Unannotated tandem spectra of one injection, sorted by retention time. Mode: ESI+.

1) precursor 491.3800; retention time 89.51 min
255.1191 8
329.1699 10
377.2557 9
392.3990 9
403.3156 22
417.2903 16
431.3056 42
433.3800 14
435.0588 23
445.4151 8
449.8783 13
473.3786 100
474.3052 21
482.7570 8

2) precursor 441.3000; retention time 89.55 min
123.0252 11
237.0425 13
269.1905 32
283.2234 26
309.1462 18
311.1305 33
315.1984 24
353.1786 25
367.2499 27
381.1788 35
383.2546 25
395.3374 13
423.1783 100
424.2587 36

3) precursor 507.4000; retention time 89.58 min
389.3556 6
419.3187 11
425.2557 5
433.2365 7
445.4521 6
447.2440 26
448.3586 11
449.2803 19
449.9559 28
461.4682 8
462.3652 44
471.3593 13
489.3265 100
490.3099 18

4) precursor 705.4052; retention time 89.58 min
123.0413 9
137.0573 4
181.0833 7
184.0731 38
195.0991 4
253.1416 4
255.1199 7
259.0645 100
269.1349 4
311.1807 4
453.2186 11
469.3287 28
512.9026 4
579.3606 12

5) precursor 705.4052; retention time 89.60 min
184.1010 3
258.9959 53
469.3352 100
501.2187 3
559.4855 3
575.4406 3
579.4337 3
591.5414 2
631.2881 5
645.4345 12
647.4923 4
686.8579 5
687.5953 14
688.5894 3

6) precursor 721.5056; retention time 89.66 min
96.8708 5
123.0419 10
130.9976 6
184.0732 100
185.0755 12
224.9168 6
260.9031 7
472.4349 6
529.8233 5
577.0114 9
658.5130 6
666.9648 7

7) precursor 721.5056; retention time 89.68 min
485.3014 17
489.3979 18
517.3601 17
533.4229 20
547.5148 19
619.5808 17
623.4802 19
633.4858 26
647.5219 21
661.4852 73
663.4561 49
702.6218 17
703.5557 100
704.5785 26

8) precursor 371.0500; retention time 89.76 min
106.0862 2
116.9679 14
159.0146 2
192.8971 2
195.0357 100
268.9494 8
310.9966 10
329.0069 11
353.0433 4
371.0541 5

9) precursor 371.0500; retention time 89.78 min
129.0100 26
146.9640 29
195.0072 21
241.1258 31
255.1725 11
259.1514 99
268.2534 13
295.1007 13
311.1682 17
328.9647 100
352.2817 11
353.1742 45
354.4175 10
355.0697 43

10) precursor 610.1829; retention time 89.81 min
149.0448 16
167.0554 3
221.0840 26
239.0945 12
266.9991 5
281.0510 15
283.2628 11
285.0096 29
299.0615 20
344.9763 4
355.0695 100
400.9840 11
415.0366 10
418.9946 6

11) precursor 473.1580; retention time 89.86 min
103.0752 13
116.9681 17
123.0416 9
195.0357 100
209.0771 7
211.0942 6
237.0827 34
255.1195 7
267.1203 10
296.9413 14
325.1637 7
341.1580 8
361.1562 12
417.2177 16

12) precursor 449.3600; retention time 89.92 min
85.1071 29
99.1287 18
141.0697 95
142.0620 73
143.0789 16
289.1581 38
290.1416 86
291.1375 100
308.1458 34
309.1422 38
389.2126 26
391.3278 15
431.3476 78
449.3661 77

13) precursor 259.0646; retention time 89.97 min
139.1272 8
147.1504 4
155.1250 4
156.9531 14
169.0966 5
171.0645 7
175.1080 12
177.0891 5
181.1900 5
199.0639 29
201.2413 23
217.1098 100
231.0102 6
242.2496 30

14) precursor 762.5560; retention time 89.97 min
100.1121 100
124.9998 3
184.0730 100
185.0767 5
495.2643 8
551.3270 15
607.3900 10
663.4518 3

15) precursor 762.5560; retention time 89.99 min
183.9607 19
283.0580 2
577.5052 3
607.5068 7
663.4832 100
688.4630 2
702.5836 4
704.5721 3
744.6647 10
745.7283 4

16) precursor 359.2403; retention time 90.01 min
123.1590 6
193.1475 4
197.0538 5
211.2005 6
255.1727 4
271.1158 11
285.2003 10
299.1082 14
301.2965 6
303.2148 4
317.0865 5
341.2766 27
342.1343 15
359.2451 100

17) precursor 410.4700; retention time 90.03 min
100.1101 6
216.9514 100
222.1639 7
279.2021 6
311.2238 11
350.2867 31
351.2336 12
352.3197 11
353.2170 6
364.1835 7
369.1661 11
374.3387 10
392.2555 58
393.3617 36

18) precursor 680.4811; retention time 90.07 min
448.4129 4
492.4060 5
604.4195 4
606.4791 6
608.4266 8
620.5446 14
622.4360 11
623.3184 6
624.4756 29
627.0356 9
644.6903 7
645.5228 10
662.4471 100
663.4926 30

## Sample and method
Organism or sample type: Mus musculus
Mass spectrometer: LTQ Orbitrap Velos
Sample: method: lipidomics LC-MS/MS positive mode, LTQ Orbitrap Velos; material: lung; time: 2 days
Data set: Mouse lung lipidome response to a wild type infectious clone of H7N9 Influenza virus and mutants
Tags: omics, lipidomics, H7N9
